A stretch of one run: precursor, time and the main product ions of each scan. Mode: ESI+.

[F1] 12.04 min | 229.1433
<moz>54.9240 56.9730 66.9640 69.0210 73.0120 81.0471 83.0450 88.0930 97.0471 100.1100 101.0580 105.0350 108.0920 109.0920 114.0940 115.0280 123.1330 132.9211 150.9710 159.0430 183.1401 187.1500</moz>
<RelativeIntensity>16 12 7 21 5 5 7 12 5 100 4 9 26 9 17 12 7 4 13 5 5 7</RelativeIntensity>

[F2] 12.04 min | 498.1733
<moz>80.9830 83.0170 84.0990 102.1240 123.1080 142.9860 184.1621 202.0720 283.2050 412.1840 422.0310 422.4141 423.1830 438.1521 451.2080 451.7520 452.2210 480.2260 485.3401</moz>
<RelativeIntensity>3 4 6 3 5 2 3 6 3 2 3 5 16 2 25 3 100 4 2</RelativeIntensity>

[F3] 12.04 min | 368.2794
<moz>58.9801 60.0291 81.0570 83.0201 85.0250 95.0950 97.0441 101.0201 105.0091 109.1270 121.0230 123.0590 133.0441 144.1050 165.1420 189.1310 203.0271 203.9950 207.1700 227.1120 351.1830 368.2820</moz>
<RelativeIntensity>9 16 4 5 99 4 5 54 4 5 7 7 10 6 5 9 9 5 5 5 6 100</RelativeIntensity>

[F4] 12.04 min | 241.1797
<moz>54.9290 57.0360 67.0300 68.9691 71.0300 81.0730 83.0690 84.9460 92.9551 95.0331 97.0480 105.0050 109.0880 120.9960 123.1250 129.0060 162.9940 167.0850 184.9801 195.0880 199.1461 222.9700</moz>
<RelativeIntensity>37 100 24 61 42 37 71 37 28 60 47 48 38 81 31 23 31 23 25 32 30 87</RelativeIntensity>

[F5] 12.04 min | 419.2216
<moz>56.9951 85.0451 105.1070 119.1600 120.0680 121.1281 122.0270 122.9980 135.0710 148.9850 166.9130 401.1860</moz>
<RelativeIntensity>28 45 2 46 47 24 3 2 2 100 4 3</RelativeIntensity>

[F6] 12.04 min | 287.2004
<moz>56.9710 69.0500 73.0210 83.0220 99.0330 109.0940 111.0820 113.0501 125.0610 135.0381 136.0080 142.9951 147.1140 160.9500 171.1300 201.0320 202.0681 213.1600 227.0940 241.0650 259.0490 268.9920</moz>
<RelativeIntensity>6 17 6 6 37 8 14 7 7 14 8 8 6 7 7 51 100 8 8 6 7 14</RelativeIntensity>

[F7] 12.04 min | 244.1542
<moz>54.9400 73.0110 80.9320 83.0270 84.9580 86.9890 102.0401 102.9820 110.9880 111.9710 130.0441 132.0280 143.9950 157.9660 159.8760 170.0150 177.9361 188.0600 198.0850 216.0371 226.1051 233.9111</moz>
<RelativeIntensity>75 20 5 100 8 4 3 7 4 10 6 7 5 8 27 4 3 11 4 11 14 4</RelativeIntensity>

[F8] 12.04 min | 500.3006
<moz>80.9340 86.0841 87.0220 97.9301 102.0350 119.0700 122.9831 139.0840 146.9650 193.1531 195.0630 202.2281 252.8751 281.0010 286.9400 311.2061 372.2581 430.4830 440.6951 441.2730 483.2660 484.1171</moz>
<RelativeIntensity>4 100 19 4 9 9 12 6 5 5 8 7 5 4 5 6 5 4 5 5 11 5</RelativeIntensity>

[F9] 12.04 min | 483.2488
<moz>69.0021 70.0510 81.0520 84.0271 89.0390 102.0540 119.0410 123.1021 133.0090 143.0080 184.0771 202.0830 216.2200 217.0380 284.8130 335.3091 376.2510 391.7680 392.2850 412.3960 413.1400 467.3540</moz>
<RelativeIntensity>73 19 20 14 17 46 35 55 35 13 29 58 23 17 100 32 13 34 19 16 24 16</RelativeIntensity>

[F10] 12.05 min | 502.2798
<moz>72.0160 74.0520 88.0841 89.0831 90.1060 102.0870 119.0841 120.0380 121.0171 123.0740 128.9890 132.9811 135.0670 174.0670 290.2220 416.1230</moz>
<RelativeIntensity>4 6 100 36 61 3 32 7 4 3 2 3 5 4 4 2</RelativeIntensity>

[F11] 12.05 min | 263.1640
<moz>55.0270 56.9591 66.9601 69.0240 70.9951 83.0750 84.9420 95.1000 107.0470 109.0890 111.0570 113.0640 119.0620 121.0030 123.1440 133.0880 163.9821 164.9100 173.0741 203.0210 221.0180 245.1461</moz>
<RelativeIntensity>53 63 22 45 23 75 35 52 28 24 24 48 43 22 22 100 18 25 19 21 62 38</RelativeIntensity>

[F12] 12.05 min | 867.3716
<moz>184.0940 210.8750 216.2770 264.8241 303.1720 308.9621 368.1300 436.9800 437.3790 438.2310 439.2100 453.1310 454.1541 455.1811 486.4560 526.2460 612.9130 688.2000 774.2530 789.4150 801.1800 851.3271</moz>
<RelativeIntensity>8 5 6 9 5 6 5 38 29 100 49 52 43 98 10 5 7 5 5 6 6 8</RelativeIntensity>

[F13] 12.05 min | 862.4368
<moz>116.9571 119.0901 133.0280 135.1780 189.1230 281.1160 297.1690 365.8060 374.8630 413.1960 414.8060 415.2800 485.1441 511.4010 529.0500 533.8661 569.2060 608.2920 675.5430 696.7830 717.2850 844.5070</moz>
<RelativeIntensity>18 100 49 16 18 22 44 24 18 17 24 44 35 19 17 18 16 17 15 14 15 19</RelativeIntensity>

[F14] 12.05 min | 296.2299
<moz>56.8931 69.0220 73.0700 74.0330 85.0790 87.0660 90.9531 91.9850 97.0861 100.0411 106.9961 133.0730 134.0511 150.0580 150.9911 152.0090 222.0461 225.0820 226.0640 226.8710 227.9510 278.1260</moz>
<RelativeIntensity>16 6 20 11 6 9 23 10 9 6 5 41 73 5 6 7 7 51 100 14 15 5</RelativeIntensity>

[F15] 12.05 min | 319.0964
<moz>69.0360 81.0400 95.0960 98.9921 105.0720 106.9671 108.9460 121.0050 123.1040 125.0930 135.0170 136.9911 149.0280 158.9620 187.0050 203.0490 224.9950 241.0181 273.1431 283.2740 291.1050 301.2050</moz>
<RelativeIntensity>7 11 12 67 16 9 9 37 16 8 7 12 20 7 7 11 30 23 11 9 7 100</RelativeIntensity>

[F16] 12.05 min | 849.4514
<moz>119.1220 120.0240 122.9580 129.0060 133.0740 135.0500 136.1301 147.0410 150.0060 241.1471 281.0600 282.1060 415.2780 416.1990 417.3280 418.2551 434.0420 437.4460 438.0280 566.1551 801.3650 832.2560</moz>
<RelativeIntensity>100 55 5 5 7 24 6 3 4 5 8 10 3 12 19 13 3 6 3 4 4 3</RelativeIntensity>

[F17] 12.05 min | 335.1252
<moz>56.9440 71.0670 85.0370 89.0220 95.1010 102.0550 109.0880 120.9520 123.0870 131.1170 133.0460 145.0920 148.9930 151.1300 170.9640 173.1830 241.0980 285.1790 291.2340 293.1370 294.2061 317.1111</moz>
<RelativeIntensity>27 14 42 15 20 12 16 72 37 13 14 12 100 14 12 12 43 18 15 16 15 54</RelativeIntensity>

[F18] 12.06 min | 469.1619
<moz>83.0510 102.0960 123.0490 133.1120 168.0720 171.1870 182.0720 184.1231 202.1970 212.0710 216.0540 221.1360 285.0201 286.0930 319.0660 321.1660 327.1651 341.0880 409.2220 423.2851 451.1600 452.2250</moz>
<RelativeIntensity>27 29 100 74 23 24 26 65 42 17 38 19 32 21 97 68 22 20 25 21 28 18</RelativeIntensity>

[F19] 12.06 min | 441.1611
<moz>99.0310 119.0900 120.0971 133.0200 352.0710</moz>
<RelativeIntensity>11 100 2 2 4</RelativeIntensity>

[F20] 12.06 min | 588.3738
<moz>88.9381 97.0910 100.0421 101.9890 109.0411 116.0941 119.1530 123.0671 125.0671 133.1090 173.1190 174.1010 189.1190 227.2640 300.0380 381.1501 383.1300 399.0410 399.4010 525.3730 553.4360 570.2190</moz>
<RelativeIntensity>11 8 11 8 9 7 25 11 10 10 46 100 7 14 8 11 22 27 33 10 24 9</RelativeIntensity>

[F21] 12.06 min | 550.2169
<moz>166.9841 220.8550 221.2141 222.0970 223.1120 224.0030 224.9810 226.0730 227.0620 239.0361 239.8870 240.2550 241.0121 242.0561 296.1131 298.0981 299.1211 300.9210 301.9020 370.1220 371.1841 372.2950</moz>
<RelativeIntensity>27 30 45 100 86 29 62 46 60 85 58 42 70 55 29 29 33 30 27 36 35 49</RelativeIntensity>

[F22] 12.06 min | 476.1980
<moz>102.0740 123.0391 149.0921 166.9251 183.9611 202.1920 221.1951 222.0281 223.0440 224.9400 225.9821 227.0520 228.0461 240.2121 241.0721 284.1130 284.7090 296.0950 298.1410 334.9181 371.9790 461.2670</moz>
<RelativeIntensity>45 45 46 37 41 100 34 40 36 35 42 96 32 51 34 48 69 46 42 62 69 54</RelativeIntensity>

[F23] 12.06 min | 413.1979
<moz>57.0860 68.9661 71.0481 81.0490 85.0110 95.0461 111.0620 115.0521 119.1261 123.1020 128.9970 132.9921 135.1100 145.1841 157.0771 184.9511 189.0320 213.1830 214.9661 272.2671 279.1400 385.2160</moz>
<RelativeIntensity>5 4 8 4 6 4 8 3 97 5 11 100 10 7 5 3 5 4 3 4 6 5</RelativeIntensity>

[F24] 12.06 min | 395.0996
<moz>81.0240 83.0390 87.1010 111.1500 121.1270 122.9761 133.0761 142.9790 145.0541 149.0091 164.9560 180.9491 188.9920 195.0240 196.8620 224.9551 231.0800 302.1381 311.2390 317.2140 335.2070 377.0600</moz>
<RelativeIntensity>8 7 7 7 17 9 6 6 5 9 43 5 20 5 8 15 100 5 5 5 9 31</RelativeIntensity>

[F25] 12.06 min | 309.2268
<moz>56.9610 69.0041 71.0870 72.9370 85.1150 91.0130 95.0800 97.0720 106.9850 109.0851 121.0711 133.0220 134.9921 161.0530 163.0770 221.0240 223.0000 225.0170 227.2090 238.0990 239.0161 265.0960</moz>
<RelativeIntensity>9 6 4 20 4 17 5 4 4 3 4 4 3 5 3 96 4 38 8 4 100 5</RelativeIntensity>

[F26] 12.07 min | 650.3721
<moz>102.0330 129.0570 133.0780 166.9940 170.9521 180.0130 184.1010 223.0110 235.1910 236.1051 241.0571 272.9490 300.3040 322.0661 327.9420 437.1471 467.1530 540.4921 548.2650 597.5370 614.2260 632.4410</moz>
<RelativeIntensity>3 3 5 4 5 3 13 3 4 100 5 4 6 5 3 9 5 5 3 4 7 10</RelativeIntensity>

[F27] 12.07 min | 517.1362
<moz>85.0841 86.0180 102.1080 119.1560 120.1350 135.0580 202.0960 224.9590 239.0140 416.2190 471.1721</moz>
<RelativeIntensity>6 2 100 19 10 3 3 2 3 3 3</RelativeIntensity>

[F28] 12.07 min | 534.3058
<moz>60.0491 68.9730 102.1060 118.1171 119.1361 120.0440 125.0061 135.1071 167.0590 221.0460 222.0281 225.0610 225.9030 238.8950 239.2420 239.9991 285.0770 299.0090 300.0520 383.1041 401.3121 415.1400</moz>
<RelativeIntensity>47 11 96 12 100 37 13 21 12 30 23 31 22 17 32 55 13 20 19 13 14 14</RelativeIntensity>

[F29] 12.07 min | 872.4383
<moz>81.0390 106.9910 119.0730 120.0800 133.1620 135.1580 184.1020 194.9111 306.1900 307.2280 397.0791 398.1450 417.2261 442.0331 442.4890 459.1801 460.3411 483.7130 663.9250 701.0630 764.5730 772.4570</moz>
<RelativeIntensity>8 11 100 28 7 12 6 8 6 10 9 7 7 11 12 12 16 7 16 8 9 12</RelativeIntensity>

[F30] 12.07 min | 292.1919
<moz>66.9930 70.9950 73.9950 80.9670 85.9900 89.0570 95.0771 100.1130 102.0930 105.0321 121.1570 123.0200 124.0960 124.9470 145.0420 198.0181 215.9210 222.2790 232.0220 236.2850 250.1291 274.1340</moz>
<RelativeIntensity>23 25 39 28 19 21 18 18 23 27 100 59 18 18 26 23 22 18 18 17 28 34</RelativeIntensity>

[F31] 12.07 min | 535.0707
<moz>61.9121 102.0511 119.1601 167.0141 168.8981 221.1150 222.0810 224.9761 239.0810 240.1180 241.1140 281.0790 301.0150 370.8870 417.2971 418.9380 438.9890 457.0980 475.3230 500.0050 517.3801 518.3090</moz>
<RelativeIntensity>100 11 12 11 9 18 13 22 28 8 12 8 12 7 9 12 8 8 12 9 9 16</RelativeIntensity>

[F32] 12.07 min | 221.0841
<moz>44.9090 57.0331 68.9820 72.9830 74.9360 81.0121 83.1100 91.0430 93.0070 95.0700 99.0010 109.0151 121.0591 123.0990 145.0160 149.0441 167.1050 177.0830 180.9600 205.1470 208.1320 208.9440</moz>
<RelativeIntensity>3 4 2 13 5 3 3 10 6 3 2 2 5 3 3 100 2 6 2 2 4 4</RelativeIntensity>

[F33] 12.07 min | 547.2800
<moz>88.0820 98.9001 102.1180 116.1280 119.0911 123.1580 133.1051 134.0250 134.9171 184.1481 202.0900 334.1501 397.8190 437.1970 498.3180 529.9780 530.4160</moz>
<RelativeIntensity>3 2 3 5 12 5 100 46 2 2 4 2 2 3 2 3 3</RelativeIntensity>

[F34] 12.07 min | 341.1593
<moz>54.9241 56.9460 71.0470 72.9491 81.0670 90.9891 98.9820 108.9790 111.0080 123.0950 132.9990 135.0340 148.9901 161.1450 176.9980 239.0600 269.1140 281.0520 295.1960 299.1201 323.1781 324.9770</moz>
<RelativeIntensity>10 2 2 63 3 59 100 2 3 6 6 3 3 2 13 2 3 3 3 2 3 29</RelativeIntensity>

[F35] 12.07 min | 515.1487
<moz>83.0220 84.0571 100.0751 101.1111 119.1050 120.0410 121.0431 135.0371 225.0460 416.1510 421.1170</moz>
<RelativeIntensity>4 2 100 26 45 9 13 3 5 3 10</RelativeIntensity>

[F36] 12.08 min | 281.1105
<moz>54.9641 56.9751 60.9751 69.0230 71.0291 72.9930 81.0270 83.0731 85.0461 87.0540 91.0270 99.1070 109.0940 111.0490 119.0950 129.1261 135.0480 146.9660 267.0530</moz>
<RelativeIntensity>8 19 16 38 3 3 5 15 15 3 11 3 2 11 9 7 100 4 2</RelativeIntensity>

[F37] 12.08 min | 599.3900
<moz>84.0880 102.1370 123.1231 133.0580 165.0311 166.0901 184.1120 185.0380 202.1250 216.1610 242.2070 298.1400 302.2171 311.1830 385.2470 435.1960 437.1971 437.7831 486.1490 499.1411 499.5000 581.4120</moz>
<RelativeIntensity>17 31 46 33 8 12 87 9 35 100 12 74 15 9 46 10 78 9 9 15 9 10</RelativeIntensity>

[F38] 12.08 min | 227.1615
<moz>55.0121 55.9670 56.9570 60.0141 66.9780 69.0200 70.9641 72.9121 81.0950 83.0730 84.0720 85.1050 88.0630 95.0340 107.1130 108.1081 121.0170 123.1310 133.0350 135.1051 150.9120 210.2470</moz>
<RelativeIntensity>100 39 15 17 13 16 8 15 28 44 32 6 20 52 5 7 6 9 10 6 5 12</RelativeIntensity>

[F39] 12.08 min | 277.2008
<moz>57.0121 80.9901 95.0810 99.0660 109.0230 121.0751 133.1060 137.0410 149.1290 156.9830 158.9850 161.1150 164.9740 171.1100 175.1550 179.1200 193.0900 217.2001 219.1570 221.1241 235.1391 259.1041</moz>
<RelativeIntensity>82 26 12 13 15 16 82 16 14 34 29 20 45 76 19 14 21 12 14 79 100 15</RelativeIntensity>

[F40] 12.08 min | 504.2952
<moz>68.8831 88.0991 90.0971 91.0430 101.0090 118.9830 121.0980 133.0780 134.9161 167.0780 167.9431 301.1671 317.8841 329.2041 417.0190 418.9141 437.2101 445.2090 449.1390 455.3240 487.1740 487.5520</moz>
<RelativeIntensity>4 28 40 11 4 10 4 4 5 4 4 5 4 5 6 5 100 5 6 4 7 5</RelativeIntensity>

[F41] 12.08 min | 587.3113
<moz>118.9850 121.0900 123.0271 130.9571 171.1270 171.9761 172.8500 173.1830 202.1741 234.8961 405.1270 405.9521 427.2671 437.0790 439.5200 453.2701 488.2120 523.9550 528.1850 539.4400 551.2690 569.2760</moz>
<RelativeIntensity>7 4 10 6 6 8 18 100 6 4 4 7 4 19 6 5 4 4 4 5 5 8</RelativeIntensity>

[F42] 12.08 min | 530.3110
<moz>88.0851 88.9990 100.1120 114.0570 115.0451 116.0161 132.9780 133.9030 369.3960 383.1030 438.9451 488.3461 513.2550</moz>
<RelativeIntensity>2 4 3 9 6 100 4 2 4 3 2 3 3</RelativeIntensity>

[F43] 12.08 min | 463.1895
<moz>72.9760 91.0910 123.1650 133.0730 141.1410 149.0000 149.8510 151.0150 167.1270 168.0661 171.1151 202.0221 223.0901 279.1920 313.1420 343.0760 358.8990 359.9410 361.0381 429.1530 431.0540 447.1581</moz>
<RelativeIntensity>9 13 5 40 6 11 4 6 9 5 9 5 5 6 6 11 19 14 100 10 31 8</RelativeIntensity>

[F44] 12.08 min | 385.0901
<moz>73.0290 91.0581 98.9881 102.0061 119.1281 123.1070 148.9940 166.9660 184.1091 202.0401 221.1351 224.9500 226.9780 234.1991 239.1871 280.8370 281.2560 285.0790 295.0750 298.9380 313.0651 335.0550</moz>
<RelativeIntensity>19 20 14 21 36 8 23 18 6 10 49 100 17 8 42 4 4 7 17 29 6 5</RelativeIntensity>

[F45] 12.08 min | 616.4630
<moz>85.0130 89.0150 116.9940 119.0730 119.8750 123.0841 133.1540 175.1061 176.9531 185.1120 201.1851 202.1321 281.0460 336.1790 389.2341 415.3240 435.4770 483.5131 541.2891 547.0710 570.0550 598.4150</moz>
<RelativeIntensity>24 100 32 77 11 12 58 22 22 16 20 41 15 13 23 10 15 16 27 13 13 15</RelativeIntensity>

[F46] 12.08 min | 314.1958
<moz>54.9310 56.9570 69.0170 81.0681 82.0260 91.0141 92.0350 93.0710 96.9760 109.0561 121.0390 123.1141 139.1151 149.0520 149.8870 151.1080 159.1300 185.0940 187.0591 203.1060 226.0470 227.1040</moz>
<RelativeIntensity>50 41 21 43 18 79 45 17 32 19 34 17 72 100 25 32 16 24 76 80 35 29</RelativeIntensity>

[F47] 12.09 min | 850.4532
<moz>119.1221 120.1611 123.0990 132.0010 134.9530 135.9191 387.6540 389.3521 419.0570 421.1060 433.1180 436.0220 437.1590 438.2321 464.0040 483.2540 534.4910 621.7970 632.8200 716.5950 768.4410 832.3190</moz>
<RelativeIntensity>100 58 20 15 29 30 21 13 14 14 39 14 22 16 21 23 19 14 16 15 17 19</RelativeIntensity>

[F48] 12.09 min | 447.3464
<moz>68.9751 81.0500 111.0340 119.0361 120.1280 129.0671 133.0070 133.9310 135.0520 147.0680 148.9940 151.0670 279.1530 297.1390</moz>
<RelativeIntensity>3 2 3 6 3 5 100 3 4 3 3 7 13 28</RelativeIntensity>

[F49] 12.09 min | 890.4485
<moz>119.1500 132.9491 134.9340 148.8421 199.0680 223.1561 264.0401 323.2990 427.2750 438.3880 441.3270 453.0391 460.4790 475.9190 476.4390 567.6730 570.8110 574.8710 657.3430 711.7210 756.4410 841.2050</moz>
<RelativeIntensity>100 12 15 14 14 23 12 12 20 13 13 45 13 14 21 16 12 14 16 16 13 12</RelativeIntensity>

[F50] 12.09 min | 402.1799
<moz>88.0550 102.0670 105.0861 111.0870 119.0641 122.9941 133.0990 174.9611 201.1341 227.1270 230.9320 259.1350 262.9761 266.9711 288.9240 289.2551 323.0650 327.0340 345.0901 355.2690 382.9900 383.3751</moz>
<RelativeIntensity>7 7 61 6 100 11 14 19 5 8 6 5 5 6 7 6 12 9 52 6 8 16</RelativeIntensity>

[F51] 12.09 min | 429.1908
<moz>73.0700 81.0250 90.9671 98.9321 119.1451 123.0420 129.0100 133.0110 139.0800 140.1261 149.0000 167.0620 185.1060 203.1600 204.1991 205.0740 208.8830 225.0520 265.1810 279.1660 341.2710 358.9840</moz>
<RelativeIntensity>8 4 8 17 21 3 3 100 3 3 7 7 3 9 12 3 5 3 3 5 4 36</RelativeIntensity>

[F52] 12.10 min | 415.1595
<moz>118.9240 129.1590 133.1470 135.1481 147.0350</moz>
<RelativeIntensity>100 4 24 42 2</RelativeIntensity>

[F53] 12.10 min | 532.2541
<moz>72.0150 74.0311 80.9780 100.0710 102.1300 116.1210 117.0330 118.1030 119.0220 123.1050 129.0040 133.0290 134.9960 184.0731 202.1530 215.9850 285.3170 285.7410 407.2540 415.3330 460.6920 515.2750</moz>
<RelativeIntensity>3 5 2 4 5 4 3 55 100 9 2 2 5 4 6 3 3 3 2 2 3 4</RelativeIntensity>

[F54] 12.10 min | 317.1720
<moz>56.9421 81.0350 83.0460 84.9590 95.0160 103.0830 105.0610 123.1230 133.0500 147.0490 159.0420 165.0841 177.1660 203.0591 216.2770 217.0250 239.1100 257.0991 259.1041 271.1470 298.9450 299.3220</moz>
<RelativeIntensity>17 21 15 13 31 20 16 29 16 12 26 18 13 17 28 100 17 31 16 30 20 20</RelativeIntensity>

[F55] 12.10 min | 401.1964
<moz>60.9190 71.0901 81.0150 88.1091 105.0760 110.9740 119.0910 123.0101 133.1640 162.9731 164.9011 166.9800 200.8011 211.0150 214.9860 226.9901 235.1990 288.8130 322.9951 344.9390 345.3210 383.3510</moz>
<RelativeIntensity>12 7 8 8 64 12 100 10 29 7 8 8 8 7 13 9 11 19 8 42 29 13</RelativeIntensity>

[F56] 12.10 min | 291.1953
<moz>57.0150 81.0470 83.0971 85.1091 89.0900 92.9900 104.9850 109.1230 111.0090 119.0020 121.0471 123.1340 149.1530 151.0150 164.9430 197.1100 203.2480 231.0501 243.2520 245.1941 249.1321 273.1211</moz>
<RelativeIntensity>23 9 7 10 7 6 13 12 6 8 100 11 9 10 7 52 13 13 18 8 10 22</RelativeIntensity>

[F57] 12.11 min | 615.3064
<moz>111.0960 119.0871 122.9940 133.0530 135.1341 199.1111 201.1140 216.0430 299.2240 328.1190 397.2650 437.2981 449.2700 495.2820 501.2641 515.1541 517.3110 569.0300 579.2861 579.8720 597.1821 597.4970</moz>
<RelativeIntensity>7 100 10 7 18 5 16 6 6 7 5 5 5 5 8 5 4 9 6 6 7 9</RelativeIntensity>

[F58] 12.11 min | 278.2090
<moz>54.9211 57.0051 57.9480 105.0921 108.0250 109.0701 133.0690 133.9380 148.0380 160.1510 162.1211 166.2141 171.1990 178.8840 218.0971 219.0711 220.1331 221.1110 222.1340 232.0841 235.1740 236.1370</moz>
<RelativeIntensity>15 43 18 11 11 20 20 41 12 14 13 14 15 11 16 16 12 11 56 13 16 100</RelativeIntensity>

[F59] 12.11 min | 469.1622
<moz>58.9810 87.0280 89.0011 99.0891 102.0940 117.1160 123.0611 124.0770 133.0210 141.9930 155.9790 183.1300 184.2210 212.8491 243.2920 284.9440 329.3281 370.0680 370.4130 399.1790 417.1050 417.4500</moz>
<RelativeIntensity>31 33 32 34 36 32 43 24 52 45 26 36 100 30 57 63 26 96 35 47 76 52</RelativeIntensity>

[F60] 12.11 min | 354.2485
<moz>57.0280 66.9860 72.9850 75.0051 81.0560 83.0520 91.0810 95.1160 121.0550 133.0460 135.0271 148.9660 151.0660 199.0810 249.2280 267.0200 269.0440 281.1420 284.9880 319.3551 327.1380 337.2521</moz>
<RelativeIntensity>5 3 54 3 4 3 61 3 3 3 3 4 3 3 3 4 16 3 100 5 3 8</RelativeIntensity>

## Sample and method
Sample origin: Homo sapiens
Mass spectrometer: Orbitrap Eclipse
Preparation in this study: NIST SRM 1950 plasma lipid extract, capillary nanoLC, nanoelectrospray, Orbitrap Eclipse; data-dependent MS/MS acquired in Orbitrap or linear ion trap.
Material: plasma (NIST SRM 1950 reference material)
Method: MS/MS in quadrupole linear ion trap
Data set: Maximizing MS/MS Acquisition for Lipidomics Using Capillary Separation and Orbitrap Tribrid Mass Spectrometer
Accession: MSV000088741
